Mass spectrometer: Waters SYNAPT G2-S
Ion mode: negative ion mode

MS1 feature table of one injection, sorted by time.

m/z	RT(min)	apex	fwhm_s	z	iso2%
504.245	5.30	8.8e2	13	-	-
679.303	5.31	6.6e3	6	1	13
621.777	5.31	1.3e3	7	2	-
211.018	5.31	1.2e3	7	-	-
529.243	5.31	9.5e2	10	1	-
229.145	5.34	6.0e3	6	1	-
530.278	5.34	4.9e3	5	-	-
634.319	5.34	2.9e3	6	-	-
172.098	5.34	2.6e3	9	-	-
364.181	5.34	2.2e3	7	-	-
528.265	5.34	1.4e3	16	-	-
297.132	5.34	1.4e3	7	-	-
397.194	5.34	1.3e3	5	-	-
686.406	5.34	1.2e3	9	-	-
599.302	5.34	9.7e2	10	-	-
74.025	5.34	9.3e2	8	-	-
602.319	5.34	9.0e2	18	-	-
490.232	5.34	8.9e2	23	-	-
409.195	5.36	1.7e3	6	-	-
821.379	5.36	1.4e3	7	1	-
828.409	5.36	1.3e3	6	-	-
931.433	5.36	1.2e3	5	-	-
971.496	5.36	1.0e3	8	1	-
758.371	5.38	3.0e3	6	1	-
968.475	5.38	1.8e3	4	1	-
252.085	5.38	1.8e3	8	-	-
759.361	5.38	1.6e3	5	-	-
1039.514	5.38	1.4e3	6	-	-
714.413	5.38	1.1e3	7	-	-
440.251	5.38	9.5e2	11	-	-
864.455	5.38	9.4e2	5	-	-
793.453	5.38	9.3e2	6	-	-
676.309	5.38	9.2e2	11	1	46
821.366	5.38	8.6e2	10	-	-
458.260	5.39	2.3e3	30	-	-
459.127	5.39	1.7e3	5	-	-
600.335	5.39	1.4e3	10	-	-
349.002	5.39	1.2e3	6	-	-
918.457	5.39	1.2e3	4	-	-
532.275	5.39	1.2e3	9	-	-
715.356	5.39	1.1e3	10	-	-
844.399	5.39	1.1e3	6	1	-
671.334	5.39	1.1e3	9	-	-
611.305	5.39	1.1e3	6	-	-
295.128	5.39	9.4e2	7	-	-
780.349	5.39	8.6e2	5	-	-
285.170	5.41	2.9e3	5	-	-
515.318	5.41	1.5e3	12	-	-
762.413	5.41	1.4e3	7	-	-
552.265	5.41	1.4e3	7	-	-
534.220	5.41	1.1e3	10	-	-
774.395	5.41	1.1e3	8	-	-
605.290	5.41	1.1e3	11	-	-
422.202	5.41	8.7e2	12	-	-
757.375	5.43	3.1e3	9	-	-
158.119	5.43	2.9e3	9	-	-
400.220	5.43	2.4e3	19	1	-
130.088	5.43	1.5e3	7	-	-
675.308	5.43	1.2e3	18	-	-
338.082	5.43	1.0e3	6	-	-
800.453	5.43	1.0e3	4	-	-
470.298	5.43	9.3e2	10	-	-
260.067	5.43	9.3e2	6	-	-
672.352	5.43	9.2e2	9	-	-
654.330	5.43	8.5e2	12	-	-
584.376	5.44	5.1e3	6	1	-
589.337	5.44	3.5e3	6	1	-
241.108	5.44	3.3e3	7	-	-
715.432	5.44	3.0e3	6	1	-
428.287	5.44	2.5e3	9	-	-
514.284	5.44	2.1e3	7	-	-
263.090	5.44	1.8e3	5	-	-
449.202	5.44	1.5e3	6	-	-
318.146	5.44	1.0e3	8	-	-
809.273	5.44	9.9e2	4	-	-
714.344	5.46	2.1e3	4	1	41
583.308	5.46	2.0e3	15	1	-
785.401	5.46	1.3e3	8	1	-
642.349	5.46	1.1e3	5	-	-
703.358	5.46	9.5e2	5	-	-
243.124	5.48	3.4e3	4	-	-
633.286	5.48	1.9e3	9	1	-
780.422	5.48	1.8e3	7	-	-
728.344	5.48	1.8e3	5	-	-
669.355	5.48	1.6e3	6	1	-
233.043	5.48	1.6e3	7	-	-
487.255	5.48	1.4e3	6	-	-
265.106	5.48	1.3e3	4	-	-
401.239	5.48	1.2e3	10	-	-
165.056	5.48	1.2e3	11	-	-
655.267	5.48	1.1e3	4	-	-
783.397	5.48	1.0e3	7	1	-
757.388	5.48	9.6e2	11	-	-
585.298	5.50	3.7e3	8	1	-
316.187	5.50	3.4e3	11	1	-
630.309	5.50	3.1e3	13	1	-
653.324	5.50	2.6e3	10	-	-
173.082	5.50	2.1e3	7	-	-
195.064	5.50	2.1e3	8	-	-
503.225	5.50	1.8e3	10	-	-
